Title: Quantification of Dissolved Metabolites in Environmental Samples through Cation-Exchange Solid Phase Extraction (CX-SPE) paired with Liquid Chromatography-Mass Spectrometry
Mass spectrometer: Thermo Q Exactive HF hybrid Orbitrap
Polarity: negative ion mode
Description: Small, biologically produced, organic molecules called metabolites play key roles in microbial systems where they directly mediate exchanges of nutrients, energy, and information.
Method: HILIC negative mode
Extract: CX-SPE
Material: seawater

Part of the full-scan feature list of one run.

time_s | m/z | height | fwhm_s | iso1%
88 | 225.150 | 4.1e4 | 6 | -
88 | 241.181 | 3.9e4 | 5 | -
88 | 285.271 | 3.7e4 | 20 | -
89 | 237.091 | 1.0e5 | 11 | -
89 | 287.129 | 5.6e4 | 9 | -
90 | 185.154 | 2.7e5 | 8 | 13
90 | 278.119 | 2.5e5 | 8 | 30
90 | 211.036 | 1.3e5 | 8 | -
90 | 315.070 | 7.7e4 | 9 | -
90 | 283.098 | 5.5e4 | 6 | -
90 | 241.054 | 5.1e4 | 6 | -
90 | 237.129 | 2.8e5 | 5 | -
90 | 224.093 | 1.4e5 | 9 | -
90 | 227.165 | 9.1e4 | 7 | -
90 | 257.119 | 8.2e4 | 7 | -
90 | 267.103 | 7.7e4 | 4 | -
90 | 231.103 | 7.4e4 | 6 | -
90 | 133.065 | 6.7e4 | 85 | -
92 | 210.023 | 2.2e5 | 5 | -
92 | 216.089 | 1.3e5 | 8 | -
92 | 225.089 | 1.1e5 | 5 | -
92 | 142.040 | 1.1e5 | 4 | -
92 | 243.102 | 9.0e4 | 6 | -
92 | 273.114 | 7.2e4 | 6 | -
93 | 213.150 | 2.9e5 | 8 | -
93 | 207.081 | 1.4e5 | 6 | -
93 | 162.982 | 1.3e5 | 5 | -
93 | 197.020 | 1.3e5 | 8 | -
93 | 279.034 | 1.2e5 | 5 | -
93 | 206.163 | 1.0e5 | 5 | -
93 | 184.109 | 8.0e4 | 35 | -
93 | 118.992 | 6.9e4 | 5 | -
93 | 61.002 | 2.8e5 | 5 | -
93 | 116.934 | 2.6e5 | 45 | -
93 | 199.134 | 2.6e5 | 8 | -
93 | 69.008 | 2.4e5 | 4 | -
93 | 269.082 | 1.7e5 | 8 | -
93 | 235.122 | 1.3e5 | 64 | -
93 | 297.153 | 8.9e4 | 6 | -
94 | 193.050 | 1.1e5 | 8 | -
95 | 221.082 | 2.9e5 | 7 | -
95 | 63.961 | 2.3e5 | 6 | -
95 | 287.039 | 2.2e5 | 9 | -
95 | 201.149 | 1.5e5 | 5 | -
95 | 191.107 | 1.2e5 | 8 | -
96 | 92.049 | 2.8e5 | 13 | -
96 | 135.035 | 2.7e5 | 10 | -
96 | 238.109 | 2.6e5 | 285 | -
96 | 102.055 | 1.2e5 | 29 | -
97 | 162.067 | 2.8e5 | 11 | -
97 | 149.046 | 2.3e5 | 8 | -
97 | 182.009 | 2.2e5 | 9 | -
97 | 148.952 | 2.2e5 | 286 | -
97 | 67.029 | 2.0e5 | 15 | -
97 | 167.053 | 1.8e5 | 24 | -
97 | 215.068 | 1.7e5 | 11 | -
97 | 168.058 | 1.6e5 | 111 | -
97 | 91.980 | 1.5e5 | 11 | -
97 | 183.067 | 1.5e5 | 16 | -
97 | 64.969 | 1.5e5 | 13 | -
97 | 114.019 | 1.4e5 | 11 | -
98 | 138.066 | 2.8e5 | 7 | -
98 | 283.629 | 2.8e5 | 15 | -
98 | 111.055 | 2.6e5 | 10 | -
98 | 189.078 | 2.4e5 | 12 | -
98 | 177.078 | 2.4e5 | 15 | -
98 | 175.062 | 2.3e5 | 13 | -
98 | 239.140 | 1.9e5 | 38 | -
98 | 381.204 | 1.8e5 | 98 | -
98 | 187.062 | 1.7e5 | 15 | -
98 | 121.040 | 1.7e5 | 16 | -
98 | 211.067 | 1.7e5 | 11 | -
98 | 184.062 | 1.6e5 | 8 | -
98 | 173.046 | 1.6e5 | 5 | -
98 | 72.008 | 1.6e5 | 15 | -
98 | 107.037 | 1.5e5 | 7 | -
98 | 227.093 | 1.4e5 | 15 | -
98 | 137.035 | 1.4e5 | 16 | -
98 | 169.123 | 1.3e5 | 10 | -
98 | 61.027 | 1.3e5 | 15 | -
98 | 195.085 | 1.2e5 | 10 | -
99 | 173.083 | 2.9e5 | 13 | -
99 | 101.060 | 1.9e5 | 115 | -
99 | 215.165 | 1.8e5 | 12 | -
99 | 253.051 | 1.8e5 | 6 | -
99 | 138.019 | 1.7e5 | 11 | -
99 | 196.065 | 1.3e5 | 17 | -
99 | 84.008 | 1.2e5 | 47 | -
99 | 61.036 | 1.1e5 | 14 | -
99 | 169.052 | 9.0e4 | 18 | -
100 | 119.060 | 2.8e5 | 9 | -
100 | 174.078 | 2.2e5 | 12 | -
100 | 160.051 | 2.1e5 | 6 | -
100 | 190.073 | 2.0e5 | 13 | -
100 | 200.094 | 2.0e5 | 13 | -
100 | 146.097 | 1.9e5 | 10 | -
100 | 161.083 | 1.9e5 | 15 | -
100 | 89.013 | 1.8e5 | 15 | -
100 | 135.044 | 1.3e5 | 7 | -
100 | 119.024 | 1.2e5 | 6 | -
